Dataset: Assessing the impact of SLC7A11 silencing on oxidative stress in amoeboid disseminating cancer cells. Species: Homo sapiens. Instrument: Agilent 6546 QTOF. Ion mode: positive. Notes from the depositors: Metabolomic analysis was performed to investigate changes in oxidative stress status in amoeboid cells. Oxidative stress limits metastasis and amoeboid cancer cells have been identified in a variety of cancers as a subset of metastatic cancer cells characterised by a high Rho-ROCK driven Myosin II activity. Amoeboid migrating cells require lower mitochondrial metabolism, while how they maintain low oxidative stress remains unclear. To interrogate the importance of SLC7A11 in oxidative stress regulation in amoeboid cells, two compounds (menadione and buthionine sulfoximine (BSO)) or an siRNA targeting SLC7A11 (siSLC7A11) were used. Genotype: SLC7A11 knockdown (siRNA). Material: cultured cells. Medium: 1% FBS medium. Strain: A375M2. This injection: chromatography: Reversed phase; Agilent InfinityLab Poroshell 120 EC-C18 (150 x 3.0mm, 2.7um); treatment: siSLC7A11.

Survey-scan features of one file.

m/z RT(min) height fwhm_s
653.061 8.09 1.4e4 5
807.043 8.09 9.0e3 3
277.094 8.09 8.0e3 10
1255.148 8.09 6.7e3 9
320.120 8.09 6.6e3 8
196.095 8.09 6.3e3 6
153.065 8.12 1.1e4 16
269.056 8.12 1.1e4 7
114.000 8.12 7.4e3 16
295.073 8.12 7.4e3 15
433.719 8.12 6.7e3 16
1042.230 8.14 1.8e4 16
239.083 8.14 1.6e4 16
1298.891 8.14 8.8e3 13
259.036 8.14 8.4e3 10
128.077 8.14 7.9e3 16
145.060 8.14 7.7e3 15
247.073 8.14 7.6e3 16
1602.940 8.14 7.5e3 14
1188.283 8.14 5.8e3 12
199.070 8.15 1.3e4 11
102.091 8.15 1.2e4 9
302.194 8.15 1.2e4 8
129.073 8.15 8.2e3 16
383.190 8.15 7.8e3 8
433.535 8.15 7.8e3 16
1217.189 8.15 6.6e3 17
473.082 8.15 6.5e3 9
1496.339 8.15 5.8e3 16
1079.174 8.17 2.7e4 18
472.088 8.17 1.7e4 19
468.279 8.17 1.2e4 9
561.193 8.17 9.5e3 13
354.164 8.17 8.1e3 7
490.157 8.17 7.8e3 8
631.087 8.17 7.5e3 12
1512.304 8.17 7.2e3 16
471.202 8.17 6.1e3 6
342.041 8.17 5.7e3 18
127.062 8.19 2.8e4 16
295.127 8.19 2.2e4 9
537.183 8.19 1.7e4 11
213.534 8.19 8.9e3 10
277.116 8.19 7.1e3 8
372.110 8.19 7.1e3 7
169.096 8.19 6.6e3 4
259.106 8.19 6.2e3 9
110.059 8.19 6.1e3 19
252.169 8.19 5.9e3 5
433.648 8.19 5.8e3 12
434.078 8.19 5.5e3 15
904.214 8.20 2.0e4 17
1319.371 8.20 1.3e4 16
477.316 8.20 1.3e4 6
202.081 8.20 1.1e4 16
433.434 8.20 1.1e4 15
112.021 8.20 7.8e3 14
107.059 8.20 7.5e3 16
156.010 8.20 7.3e3 16
433.582 8.20 5.7e3 15
433.382 8.22 2.2e4 16
376.115 8.22 1.7e4 16
433.484 8.22 1.1e4 16
433.530 8.22 9.3e3 6
1300.394 8.22 9.1e3 15
181.059 8.22 9.1e3 16
129.995 8.22 7.2e3 15
433.612 8.22 6.9e3 15
179.047 8.22 6.6e3 14
1308.376 8.22 6.4e3 13
1514.988 8.22 6.0e3 7
130.031 8.22 5.5e3 15
257.075 8.22 5.5e3 16
433.837 8.22 5.4e3 9
1473.356 8.24 2.2e4 16
230.047 8.24 2.0e4 16
313.083 8.24 1.9e4 16
258.089 8.24 1.9e4 16
1297.894 8.24 1.8e4 7
142.031 8.24 1.3e4 17
434.109 8.24 1.3e4 13
1513.457 8.24 1.3e4 9
372.102 8.24 1.2e4 17
214.032 8.24 1.2e4 17
1385.374 8.24 1.1e4 14
433.460 8.24 1.1e4 16
1385.896 8.24 8.9e3 5
433.507 8.24 8.0e3 16
1386.861 8.24 7.5e3 12
1336.365 8.24 6.1e3 15
1601.441 8.24 5.9e3 14
1308.393 8.24 5.7e3 12
162.021 8.24 5.6e3 17
1316.366 8.24 5.5e3 14
1515.954 8.24 5.5e3 12
340.094 8.25 2.1e4 16
259.073 8.25 1.7e4 16
128.033 8.25 1.6e4 16
433.409 8.25 1.4e4 16
1320.372 8.25 9.0e3 16
185.037 8.25 8.4e3 15
136.038 8.25 7.3e3 17
433.589 8.25 5.9e3 14
416.126 8.27 2.5e4 17
1335.339 8.27 1.5e4 16
129.065 8.27 1.1e4 15
441.329 8.27 1.0e4 5
187.053 8.27 7.3e3 15
183.057 8.27 6.4e3 9
1321.366 8.27 5.9e3 15
102.054 8.27 5.9e3 17
433.666 8.27 5.4e3 14
434.088 8.27 5.4e3 11
289.064 8.29 2.5e4 16
709.938 8.29 1.5e4 7
710.082 8.29 1.4e4 6
1511.302 8.29 1.2e4 16
233.057 8.29 1.1e4 16
710.225 8.29 9.2e3 8
326.076 8.29 9.0e3 19
1495.334 8.29 8.6e3 16
438.092 8.29 8.3e3 19
108.044 8.29 8.0e3 17
269.074 8.29 7.8e3 16
993.304 8.29 7.7e3 5
993.112 8.29 7.4e3 5
993.711 8.29 6.9e3 7
364.115 8.29 6.9e3 11
709.512 8.29 6.8e3 4
828.421 8.29 6.4e3 8
621.323 8.29 6.2e3 5
433.695 8.29 5.9e3 13
993.316 8.29 5.8e3 9
1404.850 8.29 5.6e3 15
213.039 8.30 2.6e4 16
1063.207 8.30 2.1e4 18
160.042 8.30 1.6e4 17
827.926 8.30 1.6e4 6
1474.358 8.30 1.5e4 16
709.795 8.30 1.5e4 6
289.073 8.30 1.3e4 15
827.757 8.30 1.3e4 7
709.651 8.30 9.1e3 7
433.444 8.30 6.9e3 7
710.370 8.30 6.6e3 5
229.062 8.30 6.4e3 13
213.068 8.30 6.1e3 16
993.508 8.30 5.4e3 8
369.211 8.32 2.4e4 7
633.058 8.32 1.1e4 19
530.185 8.32 1.1e4 7
231.042 8.32 8.9e3 15
477.161 8.32 7.3e3 8
116.070 8.32 6.6e3 11
1065.198 8.32 6.5e3 17
1496.325 8.32 6.0e3 10
197.988 8.34 1.5e4 10
530.189 8.34 1.0e4 9
473.087 8.34 9.7e3 16
410.096 8.34 9.3e3 19
1255.136 8.34 7.8e3 7
631.070 8.35 1.8e4 9
823.008 8.35 1.7e4 6
684.992 8.35 1.0e4 6
1085.188 8.35 9.4e3 9
1101.153 8.35 9.1e3 9
144.064 8.35 8.6e3 6
909.224 8.35 8.2e3 9
536.267 8.35 7.8e3 5
562.177 8.35 6.2e3 11
807.051 8.35 5.8e3 4
1239.165 8.35 5.4e3 17
477.099 8.37 2.2e4 6
669.025 8.37 1.6e4 6
653.060 8.37 1.5e4 6
844.987 8.37 1.1e4 6
807.037 8.37 8.4e3 6
244.062 8.37 8.4e3 4
141.101 8.37 8.3e3 5
860.955 8.37 7.2e3 5
675.043 8.37 7.1e3 6
829.020 8.37 6.0e3 5
710.084 8.39 6.6e3 5
866.969 8.39 6.5e3 5
893.162 8.39 5.5e3 10
295.138 8.40 1.9e4 10
140.949 8.40 1.5e4 21
118.927 8.40 7.5e3 19
302.890 8.40 7.4e3 20
321.149 8.40 6.3e3 9
252.142 8.40 5.8e3 8
218.938 8.42 1.3e4 20
235.117 8.42 1.1e4 10
239.965 8.42 8.1e3 20
123.116 8.42 7.8e3 5
585.371 8.42 7.6e3 6
469.361 8.42 5.9e3 6
102.090 8.44 7.6e3 7
218.888 8.45 9.5e3 71
136.930 8.45 9.2e3 19
